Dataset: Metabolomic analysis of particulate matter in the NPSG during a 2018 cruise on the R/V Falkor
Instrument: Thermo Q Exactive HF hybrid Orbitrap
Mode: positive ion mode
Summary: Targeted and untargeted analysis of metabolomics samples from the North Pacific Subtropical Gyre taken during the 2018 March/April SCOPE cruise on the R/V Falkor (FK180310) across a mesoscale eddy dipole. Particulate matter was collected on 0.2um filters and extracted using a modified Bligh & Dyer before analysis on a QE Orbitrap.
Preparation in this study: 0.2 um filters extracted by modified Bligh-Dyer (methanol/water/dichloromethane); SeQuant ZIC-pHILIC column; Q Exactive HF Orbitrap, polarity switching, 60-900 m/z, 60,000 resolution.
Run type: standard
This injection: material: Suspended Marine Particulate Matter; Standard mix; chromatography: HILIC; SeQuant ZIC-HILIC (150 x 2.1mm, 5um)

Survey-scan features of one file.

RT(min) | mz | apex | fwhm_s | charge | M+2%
1.29 | 177.127 | 1.2e5 | 387 | - | -
1.29 | 237.149 | 1.2e5 | 399 | - | -
1.29 | 126.103 | 9.2e4 | 74 | - | -
1.29 | 136.087 | 8.7e4 | 65 | - | -
1.29 | 153.077 | 6.5e4 | 82 | - | -
1.29 | 135.067 | 6.4e4 | 41 | - | -
1.29 | 153.102 | 6.1e4 | 23 | - | -
1.29 | 138.066 | 6.1e4 | 9 | - | -
1.29 | 100.040 | 6.0e4 | 25 | - | -
1.29 | 226.108 | 5.8e4 | 17 | - | -
1.29 | 338.181 | 5.7e4 | 30 | - | -
1.29 | 227.092 | 5.5e4 | 79 | - | -
1.29 | 193.134 | 5.3e4 | 21 | - | -
1.29 | 214.107 | 5.3e4 | 6 | - | -
1.29 | 137.071 | 5.2e4 | 26 | - | -
1.29 | 205.123 | 5.0e4 | 6 | - | -
1.29 | 240.123 | 4.7e4 | 5 | - | -
1.29 | 295.154 | 4.6e4 | 13 | - | -
1.29 | 283.116 | 4.4e4 | 13 | - | -
1.30 | 229.143 | 2.0e5 | 386 | - | -
1.30 | 336.326 | 1.3e5 | 120 | - | -
1.30 | 299.149 | 8.9e4 | 392 | - | -
1.30 | 327.180 | 7.1e4 | 124 | - | -
1.30 | 259.154 | 5.9e4 | 22 | - | -
1.30 | 265.143 | 5.8e4 | 53 | - | -
1.30 | 189.113 | 5.3e4 | 6 | - | -
1.30 | 228.232 | 4.7e4 | 25 | - | -
1.30 | 268.154 | 4.6e4 | 14 | - | -
1.30 | 184.097 | 4.6e4 | 15 | - | -
1.30 | 100.087 | 4.5e4 | 6 | - | -
1.32 | 373.093 | 2.4e5 | 98 | - | -
1.32 | 285.030 | 2.2e5 | 92 | - | -
1.32 | 256.264 | 1.2e5 | 102 | - | -
1.32 | 121.966 | 7.7e4 | 92 | - | -
1.32 | 287.149 | 7.6e4 | 134 | - | -
1.32 | 396.223 | 7.1e4 | 82 | - | -
1.32 | 135.102 | 5.1e4 | 16 | - | -
1.32 | 343.175 | 4.8e4 | 34 | - | -
1.32 | 236.149 | 4.8e4 | 19 | - | -
1.32 | 362.181 | 4.8e4 | 6 | - | -
1.32 | 454.265 | 4.7e4 | 7 | - | -
1.32 | 226.144 | 4.5e4 | 16 | - | -
1.32 | 212.136 | 4.0e4 | 5 | - | -
1.33 | 357.191 | 6.7e4 | 169 | - | -
1.33 | 317.160 | 6.1e4 | 32 | - | -
1.36 | 162.984 | 5.7e4 | 15 | - | -
1.36 | 138.055 | 4.4e4 | 10 | - | -
1.38 | 313.045 | 1.0e5 | 111 | - | -
1.38 | 71.050 | 5.0e4 | 13 | - | -
1.38 | 90.056 | 4.4e4 | 11 | - | -
1.39 | 277.199 | 7.7e4 | 208 | - | -
1.39 | 182.032 | 4.8e4 | 12 | - | -
1.39 | 62.982 | 4.2e4 | 7 | - | -
1.41 | 396.037 | 5.2e4 | 48 | - | -
1.41 | 126.078 | 4.9e4 | 11 | - | -
1.41 | 214.144 | 4.9e4 | 36 | - | -
1.41 | 199.169 | 4.0e4 | 5 | - | -
1.41 | 197.008 | 3.8e4 | 7 | - | -
1.45 | 101.079 | 5.1e4 | 44 | - | -
1.45 | 143.067 | 4.8e4 | 14 | - | -
1.47 | 85.077 | 6.7e4 | 15 | - | -
1.47 | 244.118 | 4.7e4 | 17 | - | -
1.47 | 452.249 | 4.1e4 | 6 | - | -
1.47 | 125.045 | 4.0e4 | 10 | - | -
1.48 | 192.102 | 4.9e4 | 7 | - | -
1.48 | 138.066 | 3.8e4 | 5 | - | -
1.50 | 207.018 | 4.5e4 | 6 | - | -
1.53 | 390.249 | 5.8e4 | 7 | - | -
1.53 | 114.055 | 4.2e4 | 6 | - | -
1.55 | 310.310 | 1.8e5 | 105 | - | -
1.55 | 376.196 | 7.0e4 | 81 | - | -
1.55 | 399.395 | 6.2e4 | 20 | - | -
1.55 | 227.200 | 4.8e4 | 10 | - | -
1.56 | 311.282 | 1.7e5 | 7 | - | -
1.56 | 310.276 | 1.2e5 | 6 | - | -
1.56 | 378.264 | 1.1e5 | 6 | - | -
1.56 | 393.285 | 6.6e4 | 5 | - | -
1.56 | 148.087 | 5.5e4 | 39 | - | -
1.58 | 326.271 | 1.8e5 | 9 | - | -
1.58 | 306.248 | 1.8e5 | 8 | - | -
1.58 | 301.216 | 1.8e5 | 8 | - | -
1.58 | 322.243 | 1.5e5 | 14 | - | -
1.58 | 330.264 | 1.1e5 | 9 | - | -
1.58 | 343.227 | 1.0e5 | 11 | - | -
1.58 | 386.290 | 9.3e4 | 15 | - | -
1.58 | 317.211 | 8.4e4 | 11 | - | -
1.58 | 271.227 | 8.1e4 | 5 | - | -
1.58 | 307.253 | 7.5e4 | 7 | - | -
1.58 | 173.132 | 5.2e4 | 7 | - | -
1.59 | 349.274 | 2.5e5 | 8 | 1 | -
1.59 | 362.314 | 2.1e5 | 7 | 1 | -
1.59 | 327.277 | 1.8e5 | 8 | - | -
1.59 | 273.185 | 1.4e5 | 7 | - | -
1.59 | 308.260 | 1.2e5 | 26 | - | -
1.59 | 361.308 | 1.0e5 | 7 | - | -
1.59 | 275.200 | 8.4e4 | 5 | - | -
1.59 | 289.179 | 7.4e4 | 6 | - | -
1.59 | 357.280 | 7.3e4 | 5 | - | -
1.59 | 251.200 | 6.9e4 | 12 | - | -
1.59 | 114.559 | 6.4e4 | 27 | - | -
